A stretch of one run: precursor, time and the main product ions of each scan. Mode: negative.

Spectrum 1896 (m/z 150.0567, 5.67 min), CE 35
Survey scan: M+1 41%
104.061	2
105.064	53
106.067	24
108.018	100
126.028	7
132.046	28
133.049	9
150.057	21

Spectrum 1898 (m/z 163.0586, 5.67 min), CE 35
74.988	3
79.955	13
91.020	3
92.999	5
121.027	3
149.007	100
150.007	11

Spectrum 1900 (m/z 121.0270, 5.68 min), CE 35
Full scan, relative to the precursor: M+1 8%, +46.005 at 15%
93.032	100
94.036	6
121.027	38

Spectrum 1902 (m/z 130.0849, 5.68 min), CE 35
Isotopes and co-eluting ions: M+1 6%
129.089	2
130.040	1
130.085	100

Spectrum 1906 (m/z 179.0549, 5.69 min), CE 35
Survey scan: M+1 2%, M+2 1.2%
59.012	2
60.034	60
60.991	13
61.019	25
73.018	4
74.021	6
87.006	5
89.022	5
90.045	69
91.048	100
100.001	7
116.051	5
117.027	27
117.055	5
118.011	27
134.062	33
135.065	11
161.044	13
179.055	52

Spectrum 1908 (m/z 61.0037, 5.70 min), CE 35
60.991	100

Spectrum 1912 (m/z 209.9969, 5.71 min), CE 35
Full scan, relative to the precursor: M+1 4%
68.993	100
121.027	30
166.052	86
166.991	54
205.996	15

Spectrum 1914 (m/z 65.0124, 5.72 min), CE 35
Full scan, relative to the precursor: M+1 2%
64.005	2
65.012	100

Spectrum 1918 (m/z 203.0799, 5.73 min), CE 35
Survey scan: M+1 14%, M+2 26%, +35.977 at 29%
72.007	26
74.023	38
88.038	2
88.950	4
116.048	100
117.052	10
130.064	2
142.064	29
143.067	3
145.096	4
146.043	2
159.090	17
186.054	3
203.080	64

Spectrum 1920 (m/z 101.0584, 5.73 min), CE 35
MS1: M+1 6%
56.994	13
60.991	5
75.017	1
101.058	100

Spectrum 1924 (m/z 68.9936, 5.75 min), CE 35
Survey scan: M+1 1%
50.002	1
60.082	1
68.994	100

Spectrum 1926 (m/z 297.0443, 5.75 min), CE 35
74.988	2
92.999	4
149.007	90
150.007	6
223.026	5
264.982	50
265.983	10
281.013	28
282.014	5
282.992	8
297.044	100

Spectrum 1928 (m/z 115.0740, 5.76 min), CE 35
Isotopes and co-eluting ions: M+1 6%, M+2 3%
53.965	1
59.012	1
59.983	2
71.012	14
72.043	2
83.012	22
115.074	100

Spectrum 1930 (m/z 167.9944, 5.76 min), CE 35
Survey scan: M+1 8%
68.994	100
69.997	3

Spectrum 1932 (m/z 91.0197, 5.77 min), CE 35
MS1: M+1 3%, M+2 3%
59.965	5
74.989	100
75.960	7
75.988	4
91.020	31

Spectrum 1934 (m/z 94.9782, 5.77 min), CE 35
76.968	100
77.967	4
94.978	92

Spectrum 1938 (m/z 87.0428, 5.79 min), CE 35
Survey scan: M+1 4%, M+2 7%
52.580	1
57.262	1
87.043	100

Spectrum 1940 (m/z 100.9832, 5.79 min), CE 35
56.994	100
57.033	6
58.028	4
60.991	33
68.996	4
92.021	4

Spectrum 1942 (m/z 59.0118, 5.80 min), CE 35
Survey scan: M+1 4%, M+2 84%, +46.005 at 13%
57.974	1
59.012	100

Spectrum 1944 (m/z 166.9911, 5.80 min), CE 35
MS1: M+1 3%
68.994	100
166.991	5

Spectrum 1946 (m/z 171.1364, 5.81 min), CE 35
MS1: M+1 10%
78.957	23
96.958	2
96.967	3
103.048	1
114.054	4
127.049	1
127.074	6
128.032	1
171.136	100

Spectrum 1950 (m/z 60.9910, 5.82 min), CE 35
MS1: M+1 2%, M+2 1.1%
60.991	100

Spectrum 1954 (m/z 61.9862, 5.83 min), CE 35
60.991	100
61.986	98

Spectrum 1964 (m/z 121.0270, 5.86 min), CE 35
93.032	100
94.036	7
121.027	39

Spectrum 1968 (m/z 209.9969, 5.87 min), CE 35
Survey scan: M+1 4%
62.019	13
68.993	100
76.066	13
112.984	15
121.027	32
134.055	16
166.052	97
166.991	58
193.224	14

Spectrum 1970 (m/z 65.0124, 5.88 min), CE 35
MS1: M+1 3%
64.005	1
65.012	100

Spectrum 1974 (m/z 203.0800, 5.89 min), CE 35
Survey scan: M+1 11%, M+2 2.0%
72.007	30
74.023	39
116.048	100
117.052	8
142.064	27
143.067	3
159.090	20
186.053	5
203.080	63

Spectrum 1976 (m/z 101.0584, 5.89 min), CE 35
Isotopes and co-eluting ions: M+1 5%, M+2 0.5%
56.994	13
60.991	5
101.058	100

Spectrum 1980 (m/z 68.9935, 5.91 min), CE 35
50.002	1
68.994	100

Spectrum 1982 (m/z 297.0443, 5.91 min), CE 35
74.988	3
92.999	3
149.007	93
150.007	6
223.025	5
264.982	54
265.981	10
281.013	28
282.013	7
282.993	8
297.044	100

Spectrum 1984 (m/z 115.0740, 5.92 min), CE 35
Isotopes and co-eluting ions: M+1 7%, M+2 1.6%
59.012	1
71.012	11
82.896	1
83.012	22
84.015	1
115.074	100

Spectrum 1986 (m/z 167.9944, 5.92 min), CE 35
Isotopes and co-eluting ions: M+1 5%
68.994	100
69.997	3

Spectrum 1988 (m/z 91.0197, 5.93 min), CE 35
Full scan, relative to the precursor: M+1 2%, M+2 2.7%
59.965	5
74.989	100
75.960	7
75.988	3
91.020	33

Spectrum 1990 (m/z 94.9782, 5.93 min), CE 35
76.968	91
77.967	4
94.978	100

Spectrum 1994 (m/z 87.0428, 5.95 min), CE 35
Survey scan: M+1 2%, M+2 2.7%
85.997	7
86.022	1
87.007	4
87.043	100

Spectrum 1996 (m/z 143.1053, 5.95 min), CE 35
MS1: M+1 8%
78.998	1
80.914	2
82.028	3
83.012	1
99.043	4
99.923	1
100.924	1
143.105	100

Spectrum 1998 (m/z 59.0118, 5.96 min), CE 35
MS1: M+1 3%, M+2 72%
57.974	1
59.012	100

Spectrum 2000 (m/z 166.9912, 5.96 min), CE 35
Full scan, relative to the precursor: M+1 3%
68.994	100
166.991	7

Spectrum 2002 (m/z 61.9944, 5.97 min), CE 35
60.991	100
61.986	73

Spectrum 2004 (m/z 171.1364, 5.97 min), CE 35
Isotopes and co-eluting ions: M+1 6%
78.957	28
96.958	4
96.967	2
99.054	1
114.054	2
127.049	2
127.074	8
128.032	1
171.137	100

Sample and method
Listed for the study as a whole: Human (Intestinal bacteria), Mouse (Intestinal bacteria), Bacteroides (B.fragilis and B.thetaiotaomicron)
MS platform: Thermo Q-Exactive HF
Material: microbial cells
Method: HILIC-HRMS
Treatment: 13C-labelled inulin tracer
Time: 24 h
Study: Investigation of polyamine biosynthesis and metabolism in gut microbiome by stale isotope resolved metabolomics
